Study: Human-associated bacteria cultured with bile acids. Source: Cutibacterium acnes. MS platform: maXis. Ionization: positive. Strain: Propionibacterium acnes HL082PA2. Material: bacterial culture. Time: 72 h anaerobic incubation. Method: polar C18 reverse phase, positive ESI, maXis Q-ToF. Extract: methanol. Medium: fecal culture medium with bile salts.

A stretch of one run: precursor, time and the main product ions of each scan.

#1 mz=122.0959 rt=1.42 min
77.0367 -- 50.0, 79.0539 -- 38.5, 80.9418 -- 6.1, 92.0471 -- 6.1, 95.0477 -- 8.9, 96.0503 -- 7.5, 96.9896 -- 6.1, 99.9460 -- 11.2, 103.0534 -- 80.9, 104.0550 -- 12.6, 105.0438 -- 38.1, 105.0691 -- 100.0, 106.0717 -- 17.4, 107.0772 -- 4.5

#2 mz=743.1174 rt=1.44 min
84.0788 -- 4.2, 105.0693 -- 20.3, 122.0945 -- 17.0, 152.0543 -- 4.9, 241.0312 -- 5.0, 244.1233 -- 4.8, 294.0232 -- 6.2, 381.1772 -- 4.6, 400.6837 -- 4.8, 471.1028 -- 6.8, 540.1608 -- 4.0, 622.0295 -- 100.0, 623.0306 -- 25.5, 624.0379 -- 4.6, 638.1955 -- 5.1, 673.2268 -- 4.3, 704.5238 -- 5.3, 719.1762 -- 4.2

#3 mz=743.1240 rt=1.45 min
105.0682 -- 44.9, 122.0965 -- 32.9, 123.1010 -- 20.0, 295.0959 -- 5.0, 302.0451 -- 4.7, 353.9739 -- 5.1, 417.1049 -- 5.2, 438.1688 -- 5.0, 452.0624 -- 5.0, 488.2974 -- 7.6, 540.0485 -- 5.3, 544.1393 -- 4.8, 559.2329 -- 5.5, 572.9321 -- 4.8, 622.0305 -- 100.0, 623.0307 -- 14.5, 623.1508 -- 4.8, 662.1624 -- 5.0

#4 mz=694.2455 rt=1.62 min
97.0275 -- 11.4, 115.0360 -- 13.8, 129.1034 -- 6.5, 131.0542 -- 6.8, 132.0746 -- 8.1, 155.0859 -- 7.8, 203.0647 -- 6.0, 234.1139 -- 19.8, 252.1257 -- 10.4, 262.1097 -- 6.5, 263.1055 -- 10.4, 273.0866 -- 5.8, 280.1170 -- 100.0, 281.1209 -- 17.3, 412.1655 -- 12.8, 420.4290 -- 6.4, 467.0646 -- 5.9, 615.1248 -- 8.1

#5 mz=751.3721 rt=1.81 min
112.0469 -- 8.2, 130.0833 -- 8.2, 147.1089 -- 8.2, 209.1053 -- 9.8, 226.1600 -- 10.8, 244.1674 -- 21.3, 247.1397 -- 9.4, 254.1521 -- 9.8, 283.1121 -- 11.2, 297.1616 -- 8.6, 301.1873 -- 41.2, 380.1560 -- 25.3, 426.8542 -- 8.4, 451.1972 -- 9.1, 503.0529 -- 8.4, 526.2658 -- 8.7, 533.2491 -- 9.1, 751.3682 -- 100.0

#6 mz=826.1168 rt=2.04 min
146.0596 -- 4.7, 188.0705 -- 36.0, 189.0726 -- 4.8, 205.0960 -- 10.9, 206.1006 -- 3.9, 402.9801 -- 2.0, 622.0286 -- 100.0, 623.0271 -- 15.2

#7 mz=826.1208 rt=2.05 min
144.0783 -- 2.2, 188.0700 -- 48.4, 189.0730 -- 6.9, 205.0942 -- 13.3, 280.1152 -- 2.5, 540.0091 -- 4.0, 622.0317 -- 100.0, 623.0323 -- 8.9, 624.0362 -- 2.8

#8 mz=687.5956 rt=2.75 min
86.0973 -- 16.7, 120.0801 -- 50.8, 129.1020 -- 18.5, 169.0955 -- 23.2, 181.0965 -- 17.7, 201.1210 -- 17.9, 217.1288 -- 32.2, 219.1459 -- 100.0, 227.1052 -- 27.2, 245.1298 -- 23.5, 247.1455 -- 29.5, 273.1172 -- 28.5, 314.1961 -- 16.3, 326.1745 -- 21.3, 433.2280 -- 19.0, 439.2865 -- 15.1, 609.8102 -- 23.0, 630.3080 -- 18.5

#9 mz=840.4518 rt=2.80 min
86.0964 -- 34.7, 136.0754 -- 33.3, 185.1653 -- 19.8, 188.0718 -- 25.1, 213.1606 -- 53.7, 244.1298 -- 100.0, 245.1270 -- 28.9, 376.2258 -- 22.1, 415.2308 -- 57.0, 422.2029 -- 78.6, 535.2887 -- 52.2, 536.2864 -- 18.2, 575.3105 -- 24.8, 652.3393 -- 42.4, 652.8442 -- 17.0, 653.3406 -- 16.7, 734.3650 -- 22.1, 743.8646 -- 18.5

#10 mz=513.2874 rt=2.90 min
84.0461 -- 13.5, 86.0945 -- 11.8, 171.1486 -- 16.8, 179.1167 -- 15.7, 209.0919 -- 17.7, 217.1327 -- 19.8, 245.1143 -- 100.0, 246.1147 -- 22.5, 306.1438 -- 17.1, 342.1837 -- 26.1, 355.1762 -- 13.1, 405.2280 -- 10.0, 427.1786 -- 12.0, 427.2848 -- 11.2, 431.2500 -- 13.5, 455.2650 -- 50.2, 456.2647 -- 11.0, 472.2898 -- 30.2

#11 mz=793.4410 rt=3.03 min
86.0951 -- 48.4, 102.0536 -- 37.4, 115.0868 -- 35.7, 131.0517 -- 31.3, 173.1342 -- 33.0, 211.1432 -- 37.9, 213.0907 -- 33.0, 226.1206 -- 70.9, 230.1122 -- 85.8, 239.0844 -- 33.0, 322.1817 -- 45.6, 468.2464 -- 52.8, 567.3184 -- 35.2, 569.3354 -- 33.5, 727.8356 -- 35.2, 736.4129 -- 61.0, 791.4203 -- 31.9, 793.4420 -- 100.0

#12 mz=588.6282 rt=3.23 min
86.0966 -- 23.9, 120.0790 -- 11.1, 173.1254 -- 100.0, 177.0634 -- 10.7, 201.1226 -- 53.0, 211.1423 -- 14.4, 244.1274 -- 27.0, 265.1251 -- 11.1, 300.1917 -- 12.0, 355.1682 -- 10.9, 423.2329 -- 10.7, 429.8338 -- 12.4, 450.1998 -- 14.0, 459.2109 -- 13.2, 476.7617 -- 12.6, 539.7880 -- 11.1, 540.7693 -- 20.8, 582.2731 -- 11.3
